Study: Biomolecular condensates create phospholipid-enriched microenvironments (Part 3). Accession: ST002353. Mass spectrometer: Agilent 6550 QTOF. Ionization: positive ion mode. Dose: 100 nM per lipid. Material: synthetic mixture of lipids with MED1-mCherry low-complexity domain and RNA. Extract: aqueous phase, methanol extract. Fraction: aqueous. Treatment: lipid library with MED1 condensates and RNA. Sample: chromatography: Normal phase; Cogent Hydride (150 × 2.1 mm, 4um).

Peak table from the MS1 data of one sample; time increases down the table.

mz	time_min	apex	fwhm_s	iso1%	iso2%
350.167	25.70	2.7e3	12	-	-
300.215	25.70	2.4e3	7	-	-
135.115	25.70	2.1e3	10	-	-
344.013	25.70	2.0e3	9	-	-
291.229	25.72	6.6e3	10	-	-
363.253	25.72	2.1e3	7	-	-
643.167	25.73	7.7e3	21	-	-
651.133	25.73	4.4e3	15	-	-
168.138	25.73	2.4e3	10	-	-
187.095	25.75	1.2e4	63	-	-
629.152	25.75	8.9e3	26	27	-
256.159	25.75	2.8e3	14	-	-
147.064	25.75	2.5e3	11	-	-
391.285	25.75	2.4e3	9	-	-
230.175	25.75	2.3e3	4	-	-
133.099	25.75	2.1e3	15	-	-
197.116	25.77	4.7e3	12	-	-
665.150	25.77	3.5e3	15	-	-
487.301	25.77	2.5e3	7	-	-
289.244	25.78	6.4e3	8	-	-
309.285	25.78	5.4e3	22	-	-
413.265	25.78	3.3e3	25	-	-
271.223	25.78	3.3e3	16	-	-
300.288	25.78	3.0e3	13	-	-
286.207	25.78	2.7e3	12	-	-
644.170	25.78	2.4e3	13	-	-
214.186	25.78	2.3e3	9	-	-
359.224	25.78	2.3e3	9	-	-
327.223	25.80	9.0e3	8	-	-
400.253	25.80	5.5e3	34	-	-
271.201	25.80	4.8e3	10	-	-
243.164	25.80	3.6e3	7	-	-
305.263	25.80	3.5e3	7	-	-
327.293	25.80	2.6e3	12	-	-
715.488	25.82	6.0e3	35	47	-
274.200	25.82	4.2e3	25	-	-
747.478	25.82	4.1e3	23	49	-
298.203	25.82	3.8e3	15	-	-
149.094	25.82	2.9e3	18	-	-
317.282	25.82	2.5e3	12	-	-
117.112	25.83	1.3e4	18	-	-
285.210	25.83	9.3e3	59	-	-
355.294	25.83	3.3e3	22	-	-
375.017	25.83	2.8e3	11	-	-
185.152	25.85	6.6e3	31	-	-
368.260	25.85	4.8e3	20	-	-
228.204	25.85	2.8e3	10	-	-
353.035	25.87	1.2e4	19	-	-
327.225	25.87	8.3e3	7	-	-
381.237	25.88	2.0e4	48	26	-
337.212	25.88	1.4e4	41	-	-
372.254	25.88	6.6e3	46	-	-
667.108	25.88	5.4e3	11	-	-
681.123	25.88	4.5e3	14	-	-
192.108	25.88	3.6e3	21	-	-
316.173	25.88	2.9e3	6	-	-
646.129	25.88	2.8e3	9	-	-
102.055	25.88	2.7e3	9	-	-
159.073	25.88	2.5e3	15	-	-
410.998	25.88	2.2e3	17	-	-
155.105	25.90	8.7e3	49	-	-
339.228	25.90	8.5e3	14	-	-
349.306	25.90	7.1e3	25	-	-
157.120	25.90	4.8e3	13	-	-
301.176	25.90	3.9e3	10	-	-
233.117	25.90	3.5e3	7	-	-
332.139	25.90	3.1e3	15	-	-
660.144	25.90	3.1e3	7	-	-
673.157	25.90	2.7e3	8	-	-
412.288	25.90	2.6e3	9	-	-
139.093	25.90	2.4e3	10	-	-
379.182	25.92	4.0e4	25	19	-
177.086	25.92	2.6e4	194	-	-
187.071	25.92	2.2e4	14	-	-
201.086	25.92	1.6e4	13	-	-
261.108	25.92	1.4e4	13	-	-
191.104	25.92	1.3e4	63	-	-
462.115	25.92	6.2e3	11	-	-
425.299	25.92	4.4e3	27	-	-
341.278	25.92	3.7e3	7	-	-
327.297	25.92	3.5e3	16	-	-
371.317	25.92	3.4e3	22	-	-
103.038	25.92	3.2e3	18	-	-
313.275	25.92	2.7e3	20	-	-
357.272	25.92	2.6e3	5	-	-
324.272	25.92	2.3e3	5	-	-
367.256	25.93	1.5e4	65	-	-
173.091	25.93	1.2e4	18	-	-
189.087	25.93	1.1e4	13	-	-
149.128	25.93	8.2e3	14	-	-
350.164	25.93	4.7e3	7	-	-
129.062	25.93	4.7e3	15	-	-
415.244	25.93	4.0e3	28	-	-
184.144	25.95	3.8e4	8	-	-
461.358	25.95	2.0e4	37	29	-
143.115	25.95	1.2e4	17	-	-
121.050	25.95	1.1e4	40	-	-
129.101	25.95	1.1e4	16	-	-
675.116	25.95	8.8e3	6	-	-
38.961	25.95	8.5e3	7	-	-
